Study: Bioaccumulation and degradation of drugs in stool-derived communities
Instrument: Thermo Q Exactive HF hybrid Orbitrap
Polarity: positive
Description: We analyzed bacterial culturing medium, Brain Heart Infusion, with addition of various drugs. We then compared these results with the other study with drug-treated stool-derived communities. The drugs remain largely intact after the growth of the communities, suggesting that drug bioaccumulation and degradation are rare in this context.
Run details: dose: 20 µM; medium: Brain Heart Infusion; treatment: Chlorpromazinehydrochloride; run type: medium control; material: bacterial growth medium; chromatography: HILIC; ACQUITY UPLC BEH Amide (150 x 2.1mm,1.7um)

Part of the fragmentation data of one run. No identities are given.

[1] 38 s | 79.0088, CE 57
M/Z & intensity \\
63.9983 & 999 \\
61.0112 & 226 \\
62.0190 & 73 \\
62.9905 & 41 \\

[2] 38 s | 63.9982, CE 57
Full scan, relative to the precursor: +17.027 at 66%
M/Z & intensity \\
63.9983 & 999 \\
59.9669 & 70 \\
60.0080 & 27 \\
51.0433 & 25 \\
58.5616 & 24 \\
53.1644 & 22 \\

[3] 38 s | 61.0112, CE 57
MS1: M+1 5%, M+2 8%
M/Z & intensity \\
61.0112 & 999 \\
56.8857 & 17 \\

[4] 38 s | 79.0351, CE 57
M/Z & intensity \\
63.9983 & 999 \\
61.0112 & 218 \\
62.0190 & 71 \\
62.9905 & 42 \\

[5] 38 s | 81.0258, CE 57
M/Z & intensity \\
65.9941 & 999 \\
63.0070 & 230 \\
64.0148 & 73 \\
64.9863 & 36 \\

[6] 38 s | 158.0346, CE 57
M/Z & intensity \\
79.0217 & 999 \\
80.0249 & 656 \\
63.9983 & 310 \\
80.0207 & 208 \\
65.0016 & 68 \\
64.9975 & 59 \\
62.0145 & 52 \\
61.0111 & 51 \\
140.0528 & 35 \\
95.0494 & 27 \\
62.0105 & 25 \\
62.9904 & 21 \\
62.0184 & 20 \\

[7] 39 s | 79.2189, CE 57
M/Z & intensity \\
63.9983 & 999 \\
61.0112 & 222 \\
62.0190 & 72 \\
62.9905 & 39 \\

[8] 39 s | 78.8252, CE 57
M/Z & intensity \\
63.9983 & 999 \\
61.0112 & 227 \\
62.0191 & 72 \\
62.9905 & 39 \\

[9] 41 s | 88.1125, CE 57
M/Z & intensity \\
88.1125 & 999 \\
70.0656 & 134 \\

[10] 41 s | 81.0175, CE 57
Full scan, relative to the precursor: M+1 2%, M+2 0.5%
M/Z & intensity \\
65.9941 & 999 \\
81.0175 & 935 \\
63.0070 & 238 \\
64.0148 & 74 \\
64.9863 & 36 \\

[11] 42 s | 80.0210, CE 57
M/Z & intensity \\
63.9983 & 999 \\
65.0017 & 852 \\
64.9977 & 683 \\
62.0146 & 434 \\
80.0209 & 407 \\
62.0106 & 151 \\
63.0224 & 126 \\
63.0184 & 45 \\
62.9905 & 32 \\

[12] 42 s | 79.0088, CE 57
M/Z & intensity \\
63.9983 & 999 \\
61.0112 & 239 \\
62.0190 & 68 \\
62.9905 & 36 \\

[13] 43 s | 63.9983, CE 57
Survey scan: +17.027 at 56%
M/Z & intensity \\
63.9983 & 999 \\
59.9671 & 63 \\
53.3981 & 18 \\
60.6392 & 18 \\
62.4769 & 18 \\

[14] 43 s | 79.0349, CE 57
M/Z & intensity \\
63.9983 & 999 \\
61.0112 & 230 \\
62.0190 & 69 \\
62.9905 & 36 \\

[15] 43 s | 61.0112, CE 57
M/Z & intensity \\
61.0112 & 999 \\
61.0402 & 111 \\
59.9670 & 47 \\
61.0482 & 22 \\

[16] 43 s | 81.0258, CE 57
M/Z & intensity \\
65.9941 & 999 \\
63.0070 & 245 \\
64.0148 & 76 \\
64.9862 & 41 \\

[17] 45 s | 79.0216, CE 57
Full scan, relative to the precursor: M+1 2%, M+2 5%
M/Z & intensity \\
63.9983 & 999 \\
79.0217 & 926 \\
61.0112 & 217 \\
62.0191 & 71 \\
62.9905 & 44 \\

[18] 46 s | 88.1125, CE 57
M/Z & intensity \\
88.1126 & 999 \\
71.0497 & 104 \\
70.0658 & 83 \\
60.0818 & 33 \\

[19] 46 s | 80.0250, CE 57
M/Z & intensity \\
80.0251 & 999 \\
63.9983 & 593 \\
65.0017 & 552 \\
64.9977 & 441 \\
62.0146 & 272 \\
62.0106 & 107 \\
63.0224 & 75 \\
63.0184 & 30 \\
62.9905 & 23 \\

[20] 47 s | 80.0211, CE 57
M/Z & intensity \\
63.9983 & 999 \\
65.0017 & 829 \\
64.9977 & 672 \\
80.0209 & 422 \\
62.0146 & 388 \\
62.0107 & 160 \\
63.0225 & 121 \\
63.0185 & 50 \\
62.9906 & 31 \\

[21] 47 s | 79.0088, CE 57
M/Z & intensity \\
63.9983 & 999 \\
61.0112 & 230 \\
62.0191 & 65 \\
62.9905 & 39 \\

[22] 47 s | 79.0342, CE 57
M/Z & intensity \\
63.9983 & 999 \\
61.0112 & 237 \\
62.0190 & 72 \\
62.9905 & 37 \\

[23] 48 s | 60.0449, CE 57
M/Z & intensity \\
60.0450 & 999 \\
60.0814 & 19 \\

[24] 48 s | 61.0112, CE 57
M/Z & intensity \\
61.0112 & 999 \\
57.7972 & 29 \\
50.7848 & 29 \\

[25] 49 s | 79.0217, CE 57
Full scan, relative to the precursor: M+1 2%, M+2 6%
M/Z & intensity \\
63.9983 & 999 \\
79.0217 & 915 \\
61.0112 & 231 \\
62.0191 & 70 \\
62.9905 & 37 \\

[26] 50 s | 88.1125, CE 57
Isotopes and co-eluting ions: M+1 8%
M/Z & intensity \\
88.1125 & 999 \\
70.0657 & 62 \\
71.0498 & 57 \\
60.0814 & 42 \\

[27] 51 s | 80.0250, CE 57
M/Z & intensity \\
80.0251 & 999 \\
63.9983 & 649 \\
65.0017 & 520 \\
64.9977 & 427 \\
62.0146 & 269 \\
62.0106 & 99 \\
63.0224 & 74 \\
63.0184 & 29 \\
62.9905 & 27 \\

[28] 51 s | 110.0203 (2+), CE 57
M/Z & intensity \\
100.0809 & 999 \\
87.0045 & 767 \\
58.0706 & 352 \\
113.9643 & 277 \\
131.9745 & 239 \\
96.0102 & 184 \\
82.0657 & 183 \\
177.5141 & 113 \\
67.0424 & 105 \\
72.9379 & 92 \\
63.8640 & 85 \\
65.0392 & 81 \\
210.9160 & 79 \\
59.7733 & 75 \\
51.0238 & 75 \\
63.7400 & 71 \\

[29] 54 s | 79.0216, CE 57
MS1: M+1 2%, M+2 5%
M/Z & intensity \\
63.9983 & 999 \\
79.0217 & 949 \\
61.0112 & 237 \\
62.0190 & 74 \\
62.9905 & 37 \\

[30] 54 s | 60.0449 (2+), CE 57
M/Z & intensity \\
60.0450 & 999 \\
62.3435 & 7 \\
120.1135 & 6 \\
116.3947 & 6 \\
120.1045 & 5 \\
93.3514 & 5 \\

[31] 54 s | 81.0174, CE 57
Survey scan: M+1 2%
M/Z & intensity \\
65.9941 & 999 \\
81.0175 & 943 \\
63.0070 & 243 \\
64.0148 & 70 \\
64.9862 & 39 \\

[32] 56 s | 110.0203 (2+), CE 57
M/Z & intensity \\
87.0044 & 999 \\
113.9638 & 366 \\
131.9740 & 287 \\
96.0094 & 211 \\
100.0807 & 188 \\
82.0656 & 153 \\
58.0706 & 150 \\
65.0393 & 131 \\
61.3143 & 128 \\
196.4138 & 111 \\
68.0501 & 105 \\
74.2057 & 103 \\
68.6467 & 99 \\
67.1095 & 97 \\

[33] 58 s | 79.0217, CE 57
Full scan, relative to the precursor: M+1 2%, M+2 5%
M/Z & intensity \\
63.9983 & 999 \\
79.0217 & 914 \\
61.0112 & 224 \\
62.0191 & 70 \\
62.9905 & 37 \\

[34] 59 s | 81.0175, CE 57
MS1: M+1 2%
M/Z & intensity \\
65.9941 & 999 \\
81.0175 & 963 \\
63.0070 & 238 \\
64.0148 & 78 \\
64.9863 & 41 \\

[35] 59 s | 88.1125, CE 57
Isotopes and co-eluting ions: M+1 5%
M/Z & intensity \\
88.1125 & 999 \\
70.0657 & 49 \\
60.0813 & 45 \\
78.8895 & 21 \\
60.9106 & 20 \\
84.0014 & 19 \\
59.0797 & 18 \\

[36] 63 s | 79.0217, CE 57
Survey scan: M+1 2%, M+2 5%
M/Z & intensity \\
63.9983 & 999 \\
79.0217 & 964 \\
61.0112 & 239 \\
62.0191 & 72 \\
62.9905 & 38 \\

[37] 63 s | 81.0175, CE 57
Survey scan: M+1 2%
M/Z & intensity \\
65.9941 & 999 \\
81.0175 & 960 \\
63.0070 & 247 \\
64.0149 & 75 \\
64.9863 & 41 \\

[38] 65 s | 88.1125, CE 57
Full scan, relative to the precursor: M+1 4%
M/Z & intensity \\
88.1125 & 999 \\
70.0656 & 61 \\

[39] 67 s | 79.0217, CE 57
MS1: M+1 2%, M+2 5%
M/Z & intensity \\
63.9983 & 999 \\
79.0217 & 977 \\
61.0112 & 226 \\
62.0190 & 69 \\
62.9905 & 32 \\

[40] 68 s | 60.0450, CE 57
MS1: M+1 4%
M/Z & intensity \\
60.0450 & 999 \\
60.0813 & 21 \\

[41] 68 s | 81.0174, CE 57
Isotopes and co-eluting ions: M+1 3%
M/Z & intensity \\
81.0175 & 999 \\
65.9941 & 998 \\
63.0070 & 240 \\
64.0148 & 80 \\
64.9863 & 39 \\

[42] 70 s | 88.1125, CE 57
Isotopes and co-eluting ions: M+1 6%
M/Z & intensity \\
88.1125 & 999 \\
70.0657 & 49 \\
60.0814 & 35 \\
81.9252 & 21 \\
72.0283 & 20 \\

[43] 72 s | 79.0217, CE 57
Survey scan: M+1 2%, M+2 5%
M/Z & intensity \\
63.9983 & 999 \\
79.0217 & 961 \\
61.0112 & 243 \\
62.0191 & 81 \\
62.9905 & 37 \\

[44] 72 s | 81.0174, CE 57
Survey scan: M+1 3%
M/Z & intensity \\
81.0175 & 999 \\
65.9941 & 989 \\
63.0070 & 228 \\
64.0149 & 75 \\
64.9863 & 35 \\

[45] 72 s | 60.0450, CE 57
M/Z & intensity \\
60.0450 & 999 \\
60.0814 & 23 \\

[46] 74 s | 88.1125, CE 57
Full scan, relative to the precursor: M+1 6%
M/Z & intensity \\
88.1125 & 999 \\
60.0812 & 41 \\
70.0655 & 30 \\

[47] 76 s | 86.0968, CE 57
M/Z & intensity \\
69.0341 & 999 \\
86.0968 & 367 \\
69.0706 & 162 \\
68.0500 & 157 \\
57.0579 & 59 \\

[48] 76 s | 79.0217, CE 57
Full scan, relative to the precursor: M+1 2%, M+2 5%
M/Z & intensity \\
63.9983 & 999 \\
79.0217 & 974 \\
61.0113 & 217 \\
62.0191 & 72 \\
62.9905 & 31 \\

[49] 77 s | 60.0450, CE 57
M/Z & intensity \\
60.0450 & 999 \\
60.0813 & 27 \\

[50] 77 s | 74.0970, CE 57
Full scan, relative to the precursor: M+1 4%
M/Z & intensity \\
74.0969 & 999 \\
57.0704 & 31 \\
56.0501 & 22 \\

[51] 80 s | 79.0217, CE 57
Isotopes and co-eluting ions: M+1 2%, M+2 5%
M/Z & intensity \\
63.9983 & 999 \\
79.0217 & 924 \\
61.0112 & 231 \\
62.0190 & 73 \\
62.9904 & 35 \\
